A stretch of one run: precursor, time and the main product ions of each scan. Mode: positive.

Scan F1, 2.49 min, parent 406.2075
99.988 14
114.089 15
153.023 16
159.083 14
205.016 16
223.021 16
261.138 22
300.169 15
303.144 14
309.100 16
319.132 100
320.145 48
363.170 27
365.970 19
371.233 14
404.187 27
404.284 14
406.204 32

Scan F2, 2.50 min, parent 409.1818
161.003 2
172.014 2
197.023 2
211.101 2
238.020 2
261.134 2
275.109 2
277.105 2
296.059 2
319.137 14
320.138 4
324.178 2
349.183 2
383.869 2
385.047 2
407.153 24
407.185 18
409.182 100

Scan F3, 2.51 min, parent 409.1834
349.182 14
407.188 100
409.183 44

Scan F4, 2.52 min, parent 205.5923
89.060 4
124.991 4
126.046 3
139.050 30
145.017 19
147.088 4
148.058 11
150.029 12
152.057 4
152.950 4
160.134 4
161.065 60
162.070 8
163.028 32
179.087 4
181.038 4
183.079 100
189.042 22

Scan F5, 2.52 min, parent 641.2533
89.058 15
133.085 24
156.010 8
177.112 8
271.032 13
272.037 3
327.203 4
371.227 100
372.231 14
373.230 8

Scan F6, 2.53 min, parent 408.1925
349.183 56
350.188 10
408.192 100

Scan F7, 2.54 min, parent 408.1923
349.183 55
350.185 9
408.192 100

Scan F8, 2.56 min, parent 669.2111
103.039 15
147.065 5
156.011 45
157.015 3
191.091 7
235.117 6
271.032 100
272.035 11
273.030 8
353.180 13
399.187 57
400.188 11

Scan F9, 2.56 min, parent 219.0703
117.037 1
126.045 4
137.038 3
139.052 7
145.017 2
146.042 14
148.057 6
155.047 5
159.049 8
161.065 18
163.027 2
168.055 20
177.060 2
181.063 8
189.043 2
190.067 37
207.054 3
219.071 100

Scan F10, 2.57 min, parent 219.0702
117.038 1
126.043 4
133.029 1
139.052 9
145.016 1
146.041 12
148.057 4
152.058 2
155.047 6
159.048 7
161.017 1
161.065 13
168.054 23
177.061 1
181.063 10
189.047 1
190.068 27
219.070 100

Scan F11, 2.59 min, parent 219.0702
103.041 3
111.021 1
117.038 2
126.043 6
139.051 9
146.041 10
148.056 3
152.061 4
155.047 5
159.048 6
161.065 18
163.029 2
168.054 17
181.062 7
189.047 2
190.068 40
207.053 2
219.071 100

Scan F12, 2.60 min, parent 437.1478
159.031 19
163.030 43
177.045 44
189.043 46
207.057 29
221.070 79
233.068 52
251.080 36
259.088 22
277.097 37
335.100 22
335.128 16
349.185 79
350.187 25
379.130 95
380.125 19
426.804 18
435.223 100

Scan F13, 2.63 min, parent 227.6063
98.979 5
100.990 5
119.000 5
139.054 13
145.016 29
152.057 8
161.065 47
162.068 6
163.028 27
174.075 7
181.037 4
183.077 59
189.044 29
205.091 100
206.086 10
207.052 43
207.086 8
225.065 9

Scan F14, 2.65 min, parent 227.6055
126.044 19
129.052 16
139.050 15
141.967 7
143.000 14
145.016 33
146.021 8
161.029 9
161.065 79
163.028 43
174.073 16
175.042 7
183.079 38
184.077 7
189.044 42
205.092 100
207.053 46
207.100 7

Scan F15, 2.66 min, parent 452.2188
393.209 57
394.213 11
452.218 100

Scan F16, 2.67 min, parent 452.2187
393.209 58
394.212 13
452.219 100

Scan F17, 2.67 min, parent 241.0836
103.039 2
126.043 3
139.052 11
145.022 3
146.040 13
148.056 3
152.059 3
155.048 4
159.049 10
161.066 15
168.055 22
181.064 13
183.078 8
190.068 11
203.076 12
212.081 16
218.080 5
241.083 100

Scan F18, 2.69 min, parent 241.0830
126.044 3
139.052 9
145.016 3
146.041 13
148.057 3
159.049 9
161.064 14
163.027 5
168.054 23
174.075 3
177.044 4
181.063 10
183.077 9
190.067 23
203.076 11
212.081 19
218.080 5
241.084 100

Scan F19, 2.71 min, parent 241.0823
139.053 5
146.041 11
155.045 8
161.066 15
163.031 4
165.089 4
168.054 26
179.104 8
181.063 12
183.079 11
190.068 15
203.073 9
212.081 24
213.085 3
218.083 8
221.072 4
225.110 5
241.084 100

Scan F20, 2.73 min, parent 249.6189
139.051 6
143.001 6
145.016 30
148.057 6
152.061 8
161.065 30
163.028 30
174.075 7
181.037 6
183.078 26
189.044 24
190.050 5
196.088 10
205.092 43
207.057 21
227.105 100
228.106 8
233.070 35

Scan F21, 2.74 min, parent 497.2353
437.236 13
495.241 100
497.240 12

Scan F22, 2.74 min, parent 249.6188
128.954 5
139.052 13
145.017 24
152.059 13
161.064 36
163.027 21
174.076 9
181.038 6
183.077 18
189.043 31
196.088 19
205.093 29
207.054 26
208.061 8
219.078 8
227.104 100
228.105 12
233.068 43

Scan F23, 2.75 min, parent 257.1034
139.052 38
146.041 40
147.037 36
159.049 33
160.043 23
161.063 65
174.074 21
179.000 26
183.079 29
196.085 29
204.072 24
205.013 24
205.087 66
227.104 65
233.071 26
235.091 34
249.040 30
257.106 100

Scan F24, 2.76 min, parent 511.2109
207.054 3
251.081 4
393.211 9
451.215 24
452.219 4
509.221 100
511.211 91

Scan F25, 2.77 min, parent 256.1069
126.044 8
130.044 6
139.053 4
146.042 11
161.064 21
163.030 6
173.061 4
174.073 12
181.065 10
183.078 18
196.088 14
203.073 4
205.091 22
207.055 12
219.061 6
227.105 6
233.069 9
256.107 100

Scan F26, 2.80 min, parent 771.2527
89.060 4
103.039 42
131.070 4
133.084 8
147.064 18
156.011 20
163.095 3
191.091 8
207.120 3
235.116 7
279.143 4
285.022 29
287.016 8
323.171 3
441.231 9
487.238 100
488.241 24
489.244 6

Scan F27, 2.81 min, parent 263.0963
103.037 4
145.018 8
146.041 29
152.060 4
155.046 4
159.049 24
161.065 19
168.053 31
181.063 14
190.064 7
203.075 30
205.087 7
207.055 6
212.081 16
225.088 25
234.095 20
240.093 10
263.097 100

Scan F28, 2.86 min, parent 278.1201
146.041 10
159.050 4
161.065 10
168.052 5
174.073 4
181.063 8
183.077 18
189.042 6
196.089 5
203.073 8
205.089 10
207.054 9
225.085 7
227.105 13
247.094 5
249.116 8
251.081 7
278.120 100

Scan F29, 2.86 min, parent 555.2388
437.236 6
495.241 17
496.245 4
553.247 100
555.247 8

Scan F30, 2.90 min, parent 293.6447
140.030 22
145.017 37
154.027 11
161.064 20
163.027 28
174.072 26
183.078 16
189.044 54
205.090 15
207.054 41
218.101 21
227.105 32
233.071 51
234.074 11
249.120 27
251.081 40
271.129 100
277.096 66

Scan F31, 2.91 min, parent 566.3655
89.059 35
133.086 35
177.111 17
221.137 5
547.332 65
548.335 16
549.340 4
564.359 100
566.364 6

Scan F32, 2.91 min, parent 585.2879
525.287 15
526.292 4
583.294 100
585.292 18

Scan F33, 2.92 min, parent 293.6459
89.058 22
139.051 11
145.016 36
154.025 10
163.028 41
181.036 11
183.076 32
189.044 74
196.086 23
207.054 42
218.098 24
227.104 33
233.070 70
240.110 36
249.115 30
251.078 46
271.132 100
277.097 31

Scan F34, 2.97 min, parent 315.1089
103.037 35
140.029 55
145.020 52
154.024 43
161.064 28
163.025 25
189.045 69
196.085 24
205.093 22
207.054 57
211.060 36
233.070 76
240.113 21
251.080 87
271.131 46
277.095 44
293.144 100
315.106 24

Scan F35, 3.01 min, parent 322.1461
89.058 8
145.015 5
146.046 6
155.044 5
159.051 5
166.091 5
168.053 8
174.079 6
181.060 15
190.064 7
203.074 11
205.092 10
207.052 7
233.074 6
251.079 9
271.133 9
277.097 9
322.148 100

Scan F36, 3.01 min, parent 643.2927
525.289 6
583.294 20
584.298 4
641.299 100
643.296 24

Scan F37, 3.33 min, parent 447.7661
89.059 100
133.085 83
144.075 39
166.087 26
177.112 36
188.103 27
221.140 28
232.128 13
233.071 13
243.155 14
254.140 22
276.155 22
298.172 13
417.242 12
439.252 88
439.755 31
440.259 17
446.214 16

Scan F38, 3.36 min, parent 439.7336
87.042 25
89.059 62
103.037 100
103.075 17
133.084 45
144.077 35
151.065 26
166.090 19
173.078 21
188.104 26
195.092 32
203.079 13
217.106 18
221.138 13
235.117 33
239.118 20
283.147 12
413.211 11

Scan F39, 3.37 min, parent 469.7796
89.059 100
102.068 9
133.086 71
144.073 18
166.090 34
177.110 37
188.105 30
210.116 14
211.122 15
221.138 23
232.130 29
254.146 14
276.157 22
321.119 10
450.775 11
458.773 12
461.265 44
461.766 31

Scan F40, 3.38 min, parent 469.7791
89.059 100
90.059 12
103.036 23
133.085 49
154.026 13
166.089 15
175.093 9
177.114 25
188.104 31
189.038 11
210.117 17
232.130 18
254.144 10
265.158 10
276.160 17
458.788 14
461.268 40
461.768 17

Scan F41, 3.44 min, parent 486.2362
89.058 23
103.039 41
131.067 6
133.085 26
134.089 5
144.077 10
155.099 5
163.096 5
173.080 12
177.110 7
195.093 7
221.138 7
240.127 5
283.145 7
457.236 13
479.278 6
483.752 14
486.238 100

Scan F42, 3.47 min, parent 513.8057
89.060 40
103.038 20
133.086 100
144.077 21
166.089 43
177.110 29
221.137 17
225.087 14
232.129 23
233.068 13
254.143 35
276.158 31
423.199 14
494.305 14
503.325 14
505.294 72
505.793 35
511.174 32

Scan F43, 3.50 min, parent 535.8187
87.041 23
89.059 98
133.087 100
144.078 46
166.091 37
177.112 50
188.109 29
193.047 38
194.052 24
210.117 48
232.129 27
243.151 29
254.144 61
276.152 21
525.338 32
526.308 22
527.307 93
527.810 48

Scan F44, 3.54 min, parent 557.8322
89.058 71
90.063 14
133.086 95
144.078 46
177.113 83
221.136 28
232.130 24
262.130 16
320.182 23
328.177 13
546.845 36
547.351 15
549.315 67
549.820 21
555.203 42
555.359 17
556.282 15
557.827 100

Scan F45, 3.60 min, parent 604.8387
89.060 13
131.070 7
133.087 14
166.091 4
177.111 8
193.051 5
232.132 4
254.139 7
519.214 4
555.252 7
593.355 8
593.848 9
594.344 5
601.325 6
601.854 24
602.355 15
602.855 10
604.839 100

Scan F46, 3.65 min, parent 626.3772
87.043 4
89.059 20
133.085 23
134.090 4
177.113 21
199.126 6
221.136 8
228.908 4
232.128 4
265.164 5
541.008 6
615.361 5
615.857 4
622.025 6
623.030 100
623.871 8
624.036 41
624.380 6

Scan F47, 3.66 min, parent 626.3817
89.058 20
133.085 20
177.113 25
199.127 7
221.137 6
243.153 8
243.941 6
248.918 5
309.950 4
331.953 5
476.988 4
478.997 4
541.012 9
559.019 4
622.036 4
623.033 100
624.034 36
624.369 5

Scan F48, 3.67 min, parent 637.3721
89.059 55
133.086 100
144.079 12
166.093 12
177.111 61
178.114 18
188.103 21
210.117 14
232.129 19
265.171 10
276.159 12
301.044 10
353.213 11
437.233 10
633.837 24
634.892 12
635.320 16
637.370 25

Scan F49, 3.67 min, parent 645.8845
89.058 43
102.068 18
116.071 20
133.085 97
176.100 21
177.111 76
221.136 19
635.410 21
637.372 44
637.875 65
638.355 19
642.333 19
643.252 20
643.372 21
643.923 18
644.008 85
644.256 19
645.893 100

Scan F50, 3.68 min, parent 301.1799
121.064 86
123.082 11
133.061 17
147.082 29
149.098 14
157.100 11
159.080 17
163.108 12
173.094 30
205.119 27
217.967 11
239.144 12
245.085 15
255.170 13
265.159 31
283.170 100
284.177 14
285.181 12

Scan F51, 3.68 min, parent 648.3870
87.042 27
89.059 100
102.067 30
117.092 20
133.086 86
134.091 18
144.076 15
177.110 52
178.119 18
199.128 38
219.123 17
221.139 25
243.155 31
265.165 21
309.196 17
645.896 28
646.336 20
646.383 25

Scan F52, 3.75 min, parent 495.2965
396.327 51
397.330 14
414.336 100
415.340 25
416.343 4
495.298 21

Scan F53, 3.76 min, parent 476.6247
80.055 29
87.043 11
89.059 87
90.062 10
102.067 30
117.089 10
124.080 42
133.086 100
146.092 16
155.098 22
166.093 10
177.111 50
196.087 8
199.126 36
206.135 9
235.119 12
265.163 8
320.141 9

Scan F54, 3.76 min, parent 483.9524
80.053 13
87.044 25
89.058 92
111.074 16
124.082 26
133.085 100
134.089 13
144.078 12
155.099 26
166.088 21
168.105 19
177.111 38
188.101 23
199.127 14
243.145 22
254.141 12
482.196 12
482.271 13

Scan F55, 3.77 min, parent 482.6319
89.060 79
124.079 10
133.085 100
144.075 8
155.093 11
160.044 10
166.090 17
175.094 8
177.111 41
188.102 17
199.128 13
210.115 19
218.098 7
221.140 22
243.156 9
265.160 10
277.095 8
419.228 9

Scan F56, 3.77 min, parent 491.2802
89.059 19
124.079 7
133.085 26
137.064 4
146.093 8
166.091 8
177.112 15
188.105 4
210.118 5
265.170 6
396.327 52
397.330 8
412.323 7
414.338 100
415.339 18
474.349 7
488.590 6
489.273 7

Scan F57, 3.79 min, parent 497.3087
80.055 13
89.059 76
124.079 23
131.074 13
133.085 100
144.075 26
153.082 12
155.100 19
166.088 22
177.108 28
210.121 16
215.128 16
221.140 14
232.123 13
254.144 17
398.335 12
414.341 36
416.353 14

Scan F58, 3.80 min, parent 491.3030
80.054 29
87.045 30
89.059 54
102.069 24
117.092 12
124.080 23
133.084 100
134.085 14
146.091 11
155.100 33
166.091 16
177.114 48
188.106 11
199.127 22
210.113 11
221.137 16
414.339 12
489.232 13

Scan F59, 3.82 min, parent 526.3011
89.058 100
133.083 72
144.078 41
166.089 26
177.105 16
178.118 14
188.103 28
210.121 39
211.144 14
221.120 15
221.142 16
243.148 18
254.141 28
261.121 16
279.850 19
365.873 20
493.246 18
514.267 15

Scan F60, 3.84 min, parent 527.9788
87.043 10
89.058 74
102.069 12
133.087 100
144.078 28
146.093 16
155.100 13
166.089 27
168.107 12
177.114 29
188.103 29
199.126 32
221.140 21
222.149 10
232.129 18
257.813 9
401.217 12
466.283 9

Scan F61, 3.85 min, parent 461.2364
124.062 5
151.074 6
155.099 4
157.103 4
175.039 4
187.148 4
222.108 4
260.101 4
274.142 5
285.190 4
362.961 4
364.152 4
399.173 4
403.144 4
403.235 11
407.134 4
443.236 6
461.236 100

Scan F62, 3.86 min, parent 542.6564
87.045 17
89.060 45
124.078 17
133.087 100
144.077 27
155.097 29
166.091 32
177.110 59
188.101 14
190.121 19
199.129 15
210.115 23
221.115 17
221.141 35
265.163 20
298.170 14
540.640 15
542.664 13

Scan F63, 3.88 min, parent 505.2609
84.920 2
89.058 4
166.058 2
171.132 2
179.110 2
238.120 2
239.147 3
261.089 2
342.162 2
447.248 7
448.260 3
449.454 3
472.233 2
482.940 3
502.321 2
503.256 4
503.301 3
505.263 100

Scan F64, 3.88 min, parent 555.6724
89.059 100
102.068 48
124.082 15
133.085 85
144.074 21
146.092 24
159.101 22
166.092 20
177.115 19
178.112 14
188.107 22
195.092 24
199.125 39
207.795 15
210.113 24
221.141 28
254.142 14
549.979 17

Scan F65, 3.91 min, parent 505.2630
100.078 6
102.067 5
122.102 6
153.950 6
177.113 5
181.057 5
205.113 8
237.083 5
307.182 5
346.161 5
374.870 5
425.199 6
437.253 7
447.259 11
450.160 6
455.989 7
458.323 8
505.259 100

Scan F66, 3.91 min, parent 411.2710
95.047 8
97.062 7
163.147 6
195.138 7
196.136 9
233.071 8
237.079 7
253.009 8
313.185 6
323.024 7
323.312 7
331.011 9
386.090 7
389.143 14
391.130 7
392.241 7
409.186 7
411.269 100

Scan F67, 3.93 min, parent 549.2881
89.057 9
103.040 4
144.074 4
161.129 5
177.112 16
222.977 4
237.083 5
254.149 6
264.172 4
491.207 5
493.301 5
517.194 5
522.946 5
529.265 5
531.307 7
547.294 6
547.350 6
549.287 100

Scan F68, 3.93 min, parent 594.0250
89.059 100
102.068 16
117.088 19
124.081 23
133.085 81
146.095 16
155.097 30
177.113 24
188.105 21
199.126 45
210.118 22
221.138 33
265.167 18
302.188 10
319.696 10
320.178 9
453.380 11
591.977 10

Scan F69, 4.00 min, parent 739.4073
141.012 11
188.109 9
215.135 13
217.164 10
239.146 9
273.222 9
293.199 11
295.695 9
319.165 9
319.670 10
389.141 11
396.030 10
496.720 9
620.752 12
658.393 12
720.345 10
737.380 9
739.415 100

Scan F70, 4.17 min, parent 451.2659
86.095 8
155.099 8
190.031 7
255.061 8
267.000 7
300.022 7
331.922 8
349.234 14
349.280 8
367.123 14
385.147 18
386.144 10
396.999 7
403.145 59
404.148 18
429.163 9
448.786 7
451.265 100

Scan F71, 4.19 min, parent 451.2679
84.043 8
99.050 10
282.316 7
295.201 7
321.118 7
337.205 7
349.230 17
362.256 8
385.133 10
386.137 14
403.145 22
404.145 10
407.040 8
421.151 8
429.135 7
434.114 11
439.106 9
451.264 100

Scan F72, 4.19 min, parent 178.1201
76.926 7
110.976 5
112.957 10
119.049 17
132.099 7
148.896 5
159.007 6
159.942 7
166.989 6
178.123 100

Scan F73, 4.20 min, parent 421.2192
85.047 9
151.037 13
188.009 9
223.088 9
254.128 9
255.114 11
343.209 11
361.097 10
365.947 12
385.233 12
392.322 10
399.088 14
401.113 9
401.256 10
410.067 10
417.122 9
419.239 10
421.220 100

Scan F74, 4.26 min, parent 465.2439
90.063 7
143.014 9
157.103 7
199.112 7
210.894 8
231.162 9
232.106 9
242.139 7
271.218 9
273.153 9
347.271 8
411.244 7
417.159 16
431.279 10
462.234 10
462.348 8
463.271 8
465.243 100

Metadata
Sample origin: Homo sapiens
MS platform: maXis impact HD
This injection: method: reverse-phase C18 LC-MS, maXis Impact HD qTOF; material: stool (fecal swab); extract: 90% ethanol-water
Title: American Gut Phase 1 - Metabolomics
